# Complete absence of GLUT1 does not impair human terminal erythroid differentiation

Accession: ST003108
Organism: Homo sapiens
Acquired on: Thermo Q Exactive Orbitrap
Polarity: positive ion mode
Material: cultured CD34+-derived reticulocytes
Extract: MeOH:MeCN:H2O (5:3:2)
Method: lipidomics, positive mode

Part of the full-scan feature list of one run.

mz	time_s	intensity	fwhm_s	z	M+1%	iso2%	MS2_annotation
239.1056	13	3.4e8	3	-	-	-
308.0905	13	1.9e7	3	-	-	-
277.0615	14	1.5e8	3	1	9	9
283.0695	14	6.5e7	5	1	8	5
241.1542	14	2.2e7	5	-	-	-
341.0281	14	1.2e7	3	-	-	-
229.1544	14	1.0e7	3	-	-	-
398.9866	14	5.7e6	3	-	-	-
414.9605	14	5.6e6	3	-	-	-
146.1174	14	4.8e6	5	-	-	-	C7H16NO2+
343.0250	14	4.1e6	3	-	-	-
400.9834	14	3.6e6	3	-	-	-
537.1421	14	2.9e6	3	-	-	-
559.1240	14	2.9e6	5	-	-	-
324.0960	14	1.9e6	3	-	-	-
130.0498	14	1.8e6	5	-	-	-
246.1809	14	1.4e6	5	-	-	-
202.1799	14	1.4e6	3	-	-	-
169.0582	14	1.3e6	5	-	-	-
269.0893	14	1.3e6	5	-	-	-
374.0366	14	1.2e6	3	-	-	-
261.0731	14	8.0e5	3	-	-	-
247.1072	14	7.2e5	5	-	-	-
368.0284	14	7.1e5	7	-	-	-
365.1046	14	5.9e5	3	-	-	-
299.0435	15	5.8e7	6	1	9	10
357.0020	15	9.2e6	5	-	-	-
244.9538	15	5.6e6	5	-	-	-
358.9991	15	3.8e6	5	-	-	-
372.9761	15	3.7e6	4	-	-	-
236.8834	15	3.3e6	4	-	-	-
305.1568	15	3.2e6	4	-	-	-
252.8571	15	3.1e6	5	-	-	-
191.0401	15	3.1e6	6	-	-	-
238.8805	15	2.2e6	4	-	-	-
207.0141	15	2.2e6	5	-	-	-
261.1304	15	2.1e6	6	-	-	-
164.9299	15	2.1e6	10	-	-	-
446.9087	15	9.4e5	4	-	-	-
217.1046	15	9.2e5	8	-	-	-
448.9062	15	8.0e5	4	-	-	-
423.0311	15	8.0e5	6	-	-	-
419.0021	15	7.3e5	10	-	-	-
496.9638	15	7.0e5	5	-	-	-
307.0452	15	6.1e5	5	-	-	-
498.9606	15	5.4e5	5	-	-	-
134.0188	15	5.2e5	5	-	-	-
312.7950	15	4.0e5	5	-	-	-
390.9472	15	3.5e5	6	-	-	-
314.7920	15	3.3e5	6	-	-	-
178.1337	15	2.8e5	6	-	-	-
315.0174	17	1.8e7	6	1	8	15
260.9278	17	9.5e6	6	-	-	-
365.0728	17	3.8e6	6	-	-	-
263.1364	17	3.8e6	7	-	-	-
262.9250	17	3.5e6	6	-	-	-
321.1307	17	3.2e6	6	1	14	-
447.0757	17	2.7e6	5	-	-	-
268.8311	17	2.7e6	5	-	-	-
254.8544	17	2.3e6	5	-	-	-
277.1044	17	2.2e6	6	-	-	-
280.0917	17	1.9e6	5	-	-	-
296.0658	17	1.9e6	5	-	-	-
246.9509	17	1.7e6	5	-	-	-
365.1570	17	1.4e6	6	-	-	-
498.8665	17	1.4e6	5	-	-	-
454.9791	17	1.3e6	6	-	-	-
439.0053	17	1.3e6	6	-	-	-
156.0420	17	1.2e6	4	-	-	-
416.8632	17	1.2e6	4	-	-	-
500.8634	17	1.1e6	5	-	-	-
400.8894	17	9.5e5	5	-	-	-
432.8372	17	9.3e5	5	-	-	-
418.8603	17	8.9e5	5	-	-	-
575.0981	17	8.7e5	6	-	-	-
482.8926	17	8.3e5	4	-	-	-
408.9600	17	8.3e5	5	-	-	-
521.0084	17	8.3e5	5	-	-	-
222.9880	17	7.7e5	6	-	-	-
342.9308	17	7.6e5	5	-	-	-
434.8345	17	7.5e5	5	-	-	-
272.8258	17	7.3e5	4	-	-	-
580.8693	17	6.0e5	5	-	-	-
484.8894	17	5.9e5	4	-	-	-
388.9500	17	5.9e5	6	-	-	-
456.9761	17	5.8e5	5	-	-	-
238.0586	17	4.7e5	5	-	-	-
603.0110	17	4.7e5	5	-	-	-
254.8363	17	4.5e5	7	-	-	-
149.9927	17	4.4e5	5	-	-	-
538.9793	17	4.0e5	5	-	-	-
409.1833	17	3.6e5	5	-	-	-
344.9276	17	3.6e5	5	-	-	-
182.9020	17	3.0e5	7	-	-	-
265.1112	17	2.8e5	6	-	-	-
268.9981	18	2.0e7	6	1	7	-
276.9018	18	9.6e6	6	1	5	46
292.8756	18	8.8e6	5	-	-	-
464.9523	18	8.6e6	6	1	11	14
186.9953	18	8.6e6	6	1	4	-
448.9782	18	8.3e6	6	1	12	6
366.9752	18	6.2e6	6	1	10	-
546.9552	18	5.4e6	5	1	14	15
480.9262	18	4.8e6	5	-	-	-
294.8732	18	4.6e6	5	-	-	-
530.9814	18	4.5e6	6	1	12	-
381.0466	18	4.2e6	6	-	-	-
562.9291	18	3.9e6	5	-	-	-
433.0043	18	3.8e6	6	1	12	-
463.0497	18	3.6e6	5	-	-	-
180.9038	18	3.3e6	10	-	-	-
397.0206	18	3.2e6	6	-	-	-
440.9077	18	2.8e6	5	-	-	-
522.9110	18	2.5e6	5	-	-	-
628.9580	18	2.4e6	5	-	-	-
351.0013	18	2.3e6	6	-	-	-
479.0238	18	2.3e6	6	-	-	-
538.8848	18	2.3e6	5	-	-	-
424.9337	18	2.1e6	6	-	-	-
456.8816	18	2.1e6	5	-	-	-
515.0075	18	2.1e6	6	-	-	-
545.0529	18	1.9e6	5	-	-	-
612.9842	18	1.8e6	5	-	-	-
578.9030	18	1.8e6	5	-	-	-
644.9318	18	1.7e6	5	-	-	-
496.9001	18	1.6e6	5	-	-	-
620.8876	18	1.5e6	4	-	-	-
506.9371	18	1.5e6	5	-	-	-
554.8588	18	1.4e6	4	-	-	-
604.9138	18	1.3e6	4	-	-	-
540.8821	18	1.3e6	4	-	-	-
561.0268	18	1.3e6	6	-	-	-
514.8405	18	1.2e6	5	-	-	-
458.8788	18	1.2e6	4	-	-	-
636.8615	18	1.1e6	4	-	-	-
660.9057	18	1.1e6	5	-	-	-
524.9080	18	1.1e6	4	-	-	-
482.9239	18	1.1e6	5	-	-	-
516.8375	18	1.1e6	5	-	-	-
726.9346	18	1.1e6	5	-	-	-
472.8557	18	1.0e6	4	-	-	-
442.9049	18	1.0e6	5	-	-	-
412.9944	18	1.0e6	5	-	-	-
710.9607	18	1.0e6	5	-	-	-
643.0297	18	9.8e5	4	-	-	-
358.9047	18	9.2e5	5	-	-	-
414.8970	18	9.0e5	5	-	-	-
564.9270	18	8.7e5	5	-	-	-
494.9976	18	8.7e5	5	-	-	-
686.9165	18	8.5e5	4	-	-	-
702.8903	18	8.5e5	4	-	-	-
556.8562	18	8.2e5	4	-	-	-
622.8859	18	8.2e5	4	-	-	-
588.9397	18	8.0e5	5	-	-	-
597.0102	18	7.6e5	5	-	-	-
577.0006	18	7.5e5	5	-	-	-
718.8642	18	7.5e5	4	-	-	-
694.9867	18	7.2e5	5	-	-	-
606.9117	18	7.1e5	4	-	-	-
536.9824	18	7.0e5	5	-	-	-
426.9308	18	6.9e5	5	-	-	-
659.0033	18	6.8e5	5	-	-	-
374.8785	18	6.0e5	4	-	-	-
508.9343	18	6.0e5	5	-	-	-
725.0321	18	5.9e5	4	-	-	-
308.8495	18	5.9e5	4	-	-	-
474.8527	18	5.8e5	5	-	-	-
638.8591	18	5.7e5	4	-	-	-
198.8759	18	5.5e5	9	-	-	-
784.8929	18	5.5e5	4	-	-	-
704.8877	18	5.5e5	4	-	-	-
490.9628	18	5.4e5	5	-	-	-
399.0175	18	5.1e5	5	-	-	-
280.8971	18	5.1e5	5	-	-	-
618.9852	18	5.0e5	5	-	-	-
634.9589	18	4.9e5	5	-	-	-
315.9572	18	4.9e5	4	-	-	-
741.0063	18	4.7e5	5	-	-	-
470.9530	18	4.5e5	6	-	-	-
151.9510	18	4.4e5	4	-	-	-
233.0786	18	4.4e5	5	-	-	-
652.8353	18	4.4e5	4	-	-	-
570.8324	18	4.3e5	5	-	-	-
552.9563	18	4.3e5	5	-	-	-
376.8757	18	3.1e5	5	-	-	-
342.8472	18	2.8e5	5	-	-	-
284.9721	19	3.2e7	6	1	6	7
300.9461	19	2.0e7	6	1	7	15
136.9401	19	1.6e7	7	1	2	16
218.9431	19	1.2e7	5	1	5	14
202.9691	19	1.2e7	6	1	4	8
316.9200	19	8.6e6	5	1	7	20
382.9490	19	6.5e6	6	1	10	13
196.8778	19	4.3e6	8	-	-	-
398.9231	19	3.4e6	5	-	-	-
234.9170	19	3.0e6	5	-	-	-
212.8517	19	2.0e6	7	-	-	-
332.8939	19	1.1e6	5	-	-	-
400.9208	19	6.9e5	5	-	-	-
236.9152	19	6.2e5	5	-	-	-
358.8211	19	5.1e5	5	-	-	-
398.8397	19	4.6e5	5	-	-	-
278.8813	19	4.4e5	6	-	-	-
214.8498	19	4.3e5	6	-	-	-
262.9066	19	4.3e5	6	-	-	-
360.8839	19	4.0e5	5	-	-	-
374.7950	19	3.6e5	4	-	-	-
434.9764	19	3.0e5	6	-	-	-
344.9097	19	2.9e5	5	-	-	-
160.9013	20	8.5e5	5	-	-	-
142.9480	20	6.7e5	12	-	-	-
144.9274	20	4.8e5	5	-	-	-
158.9219	20	4.1e5	11	-	-	-
174.8959	20	3.8e5	9	-	-	-
348.8861	20	3.1e5	7	-	-	-
382.0143	20	2.8e5	5	-	-	-
326.9042	22	4.0e5	9	-	-	-	C3H7KNaO10P2+
344.0587	22	3.6e5	9	-	-	-
310.9303	22	3.0e5	9	-	-	-
379.1304	22	2.5e5	13	-	-	-
352.2227	22	2.5e5	6	-	-	-
360.0325	22	2.5e5	8	-	-	-
411.2963	23	1.0e6	9	1	23	-
523.3143	23	8.3e5	5	1	28	-
485.3583	23	7.7e5	6	-	-	-	C26H49N2O6+
311.1851	23	6.3e5	4	-	-	-
349.1409	23	3.6e5	4	-	-	-
333.1670	23	3.0e5	4	-	-	-
529.9862	23	2.2e5	10	-	-	-
206.1518	23	1.9e5	6	-	-	-
217.1428	23	1.7e5	6	-	-	-
615.1794	24	1.7e6	4	-	-	-
298.1779	24	1.0e6	4	-	-	-
288.9483	24	6.1e5	13	-	-	-
508.0032	24	4.9e5	26	-	-	-
322.0770	24	3.0e5	15	-	-	-
184.0734	24	2.9e5	14	-	-	-
304.9223	24	2.8e5	10	-	-	-
147.1128	24	2.2e5	23	-	-	-	C6H15N2O2+
397.1410	24	1.8e5	12	1	22	-
266.9665	25	8.6e5	32	-	-	-
355.1280	25	5.1e5	4	-	-	-
339.1545	25	4.1e5	6	-	-	-
371.1017	25	2.7e5	6	-	-	-
188.2009	28	2.5e5	4	-	-	-
467.2042	29	4.8e5	5	-	-	-
225.1485	32	1.8e6	4	1	13	-
425.1360	32	2.4e5	5	-	-	-
247.1304	32	2.1e5	4	-	-	-
283.2017	32	1.8e5	4	-	-	-
434.7802	33	2.8e5	8	2	46	-
259.1695	33	2.0e5	5	-	-	-
599.3904	37	4.3e5	5	1	33	-
339.1334	38	2.1e6	5	1	18	-
323.1594	38	1.7e6	5	1	18	-
296.2222	38	1.0e6	5	-	-	-
355.1072	38	7.7e5	5	-	-	-
421.1363	38	4.9e5	5	-	-	-
317.1514	38	3.9e5	5	-	-	-
405.1625	38	3.2e5	5	-	-	-
437.1105	38	2.3e5	5	-	-	-
599.3903	42	4.6e5	7	1	38	-
259.1693	45	2.4e5	8	1	18	-
195.1017	45	1.9e5	5	-	-	-
267.1226	46	3.1e6	5	1	15	3
435.2142	46	1.9e6	5	1	24	6
341.1958	46	1.5e6	5	1	20	-
414.2848	46	1.2e6	5	1	24	-
285.1332	46	1.1e6	5	1	15	-	C14H21O6+
397.2584	46	1.0e6	5	1	25	-
323.1852	46	7.2e5	5	1	19	-
419.2404	46	6.2e5	5	1	25	-
768.5365	49	3.5e5	14	1	45	12
384.7720	49	3.3e5	18	2	46	-
225.1083	53	1.8e5	87	-	-	-
301.2850	54	2.1e5	5	-	-	-
274.2740	55	3.0e5	7	1	21	-	C16H36NO2+
200.2373	58	9.1e5	8	1	13	-
253.2638	63	3.9e5	6	1	15	-
214.2529	64	4.2e6	7	1	15	1
223.0636	66	2.8e5	7	-	-	-
304.2995	67	2.6e7	7	1	23	2	C21H38N [M]+
230.2478	67	8.4e5	7	1	14	-
184.0819	67	5.3e5	107	1	4	15
199.9991	67	5.1e5	120	-	-	-
158.1652	67	3.7e5	59	1	11	-	C8H20N3+
181.0284	67	3.6e5	85	1	8	-
293.1747	67	3.6e5	7	1	20	-
165.0510	67	3.0e5	77	-	-	-
200.0594	68	3.3e5	136	-	-	-
378.2403	73	6.8e5	10	1	19	-
372.3108	73	4.0e5	4	-	-	-
572.4368	75	1.8e5	5	-	-	-
528.4108	76	2.0e5	5	-	-	-
256.2997	77	2.2e6	5	1	18	-	C17H38N+
279.1591	77	6.9e5	7	1	15	-
301.1410	77	3.4e5	7	1	16	-
484.3845	77	2.5e5	5	-	-	-
317.1150	77	2.1e5	5	1	18	-
205.0860	77	1.8e5	24	-	-	-
546.3744	79	3.0e5	4	-	-	-
568.3873	79	3.0e5	5	2	71	-
440.3583	79	2.5e5	5	-	-	-
337.2736	79	2.0e5	4	-	-	-
361.2736	79	1.9e5	5	-	-	-
524.3613	80	3.6e5	5	2	52	-
396.3320	80	2.3e5	5	-	-	-
563.2647	81	6.2e5	4	1	36	-
502.3481	81	2.9e5	5	2	48	-
942.6351	81	2.8e5	5	-	-	-
480.3352	81	2.8e5	5	2	50	-
399.2503	81	2.0e5	7	-	-	-
986.6616	81	1.8e5	5	-	-	-
882.5678	83	7.1e5	4	1	53	17
441.7879	83	6.3e5	4	2	47	-
898.6089	83	3.7e5	5	1	51	-
713.4215	83	3.2e5	4	-	-	-
244.1393	83	2.5e5	133	-	-	-
458.3217	83	2.4e5	5	-	-	-
810.5566	84	4.7e5	5	1	43	-
854.5829	84	3.6e5	5	1	47	-
298.3468	84	2.9e5	7	1	23	-
443.3049	84	2.2e5	4	-	-	-
228.2686	85	2.4e6	5	1	16	-
766.5306	85	5.0e5	5	1	43	-
722.5044	87	5.5e5	5	1	41	-
586.4524	87	4.4e5	5	-	-	-
541.3524	87	4.1e5	5	1	35	-
363.2892	87	1.7e5	4	-	-	-
380.2558	88	5.7e6	9	1	21	2	SPBP 18:1;O2, C18H38NO5P [M+H]+
264.2684	88	1.3e6	9	1	18	-
542.4262	88	5.1e5	5	-	-	-
678.4783	88	4.6e5	5	1	38	-
362.2452	88	4.2e5	8	1	19	-
402.2378	88	3.2e5	8	1	16	-
299.2580	88	2.6e5	10	1	18	-
498.4000	89	6.2e5	5	-	-	-
634.4521	89	3.7e5	5	1	39	-	C33H64NO10+
387.2891	89	2.1e5	7	-	-	-
332.3309	91	5.6e6	5	1	24	3
454.3736	91	7.0e5	5	-	-	-
590.4260	91	3.0e5	5	1	37	-
526.3610	91	2.1e5	10	2	64	-
223.0635	91	2.0e5	5	-	-	-
227.2229	92	7.6e5	59	-	-	-	C12H27N4+
410.3473	92	7.2e5	5	-	-	-
339.2892	92	2.9e5	5	1	23	-	C21H39O3+
297.0823	92	2.9e5	5	-	-	-
526.2928	92	2.8e5	5	1	34	-
541.3507	92	2.8e5	4	-	-	-
546.3999	92	2.7e5	5	1	28	-
313.3211	92	1.9e5	4	-	-	-
242.2840	93	5.9e6	5	1	16	1	C16H36N+
502.2926	93	3.6e6	5	1	27	5
361.2735	93	3.2e5	4	-	-	-
258.2791	94	1.6e6	7	1	16	-
520.3398	94	1.3e6	4	1	30	-
389.3049	94	2.5e5	4	-	-	-
688.5203	94	1.7e5	5	1	40	-
382.2716	96	7.7e5	12	1	20	-
644.4940	96	1.7e5	7	1	45	-
400.3420	97	6.1e6	5	1	26	-	C23H46NO4+
281.2950	97	9.7e5	5	-	-	-
600.4679	97	2.3e5	7	1	33	-
314.3416	97	2.2e5	4	-	-	-
300.2897	97	1.9e5	7	-	-	-
282.2790	98	3.8e5	7	-	-	-
556.4419	98	2.7e5	7	1	30	-
618.3998	100	1.9e6	4	-	-	-
284.3310	100	6.2e5	5	1	21	-
512.4157	100	3.3e5	7	1	30	-	C26H58NO8+
650.4026	100	2.2e5	4	-	-	-
468.3895	101	3.3e5	5	1	28	-
546.3551	101	3.0e5	5	1	37	-	LPC 20:3, C28H52NO7P [M+H]+
496.3395	102	2.8e7	5	1	28	5
326.3779	102	2.5e6	5	1	24	-
426.3574	102	2.1e6	5	1	27	-	C25H48NO4+
518.3214	102	1.0e6	4	-	-	-	LPC 16:0, C24H50NO7P [M+Na]+
594.3762	102	9.9e5	4	1	29	-
299.3055	102	6.3e5	4	-	-	-
466.2927	102	4.9e5	4	-	-	-	LPE 17:1, C22H44NO7P [M+H]+
534.2954	102	4.3e5	7	-	-	-
327.3368	102	3.9e5	4	-	-	-
424.3630	102	3.7e5	5	1	27	-
402.3576	102	2.2e5	5	-	-	-
813.5208	104	5.2e5	4	1	45	12
414.3576	104	4.1e5	4	1	28	-	C24H48NO4+
680.3764	104	2.6e5	5	-	-	-
678.4334	104	1.8e5	7	1	43	-
454.2926	105	3.0e6	5	1	22	-	LPE 16:0, C21H44NO7P [M+H]+
526.3141	105	2.1e6	4	1	27	-
583.3238	105	2.0e6	4	-	-	-
601.3344	105	1.1e6	4	-	-	-
341.3049	105	6.7e5	5	1	23	-
610.3347	105	6.5e5	4	-	-	-	C28H53NO11P+
538.3145	105	3.1e5	5	1	27	-
439.3414	105	2.2e5	5	-	-	-
522.3554	106	4.4e6	7	1	29	5	C26H53NO7P+
475.2971	106	3.1e6	4	-	-	-
533.3501	106	2.1e6	4	-	-	-
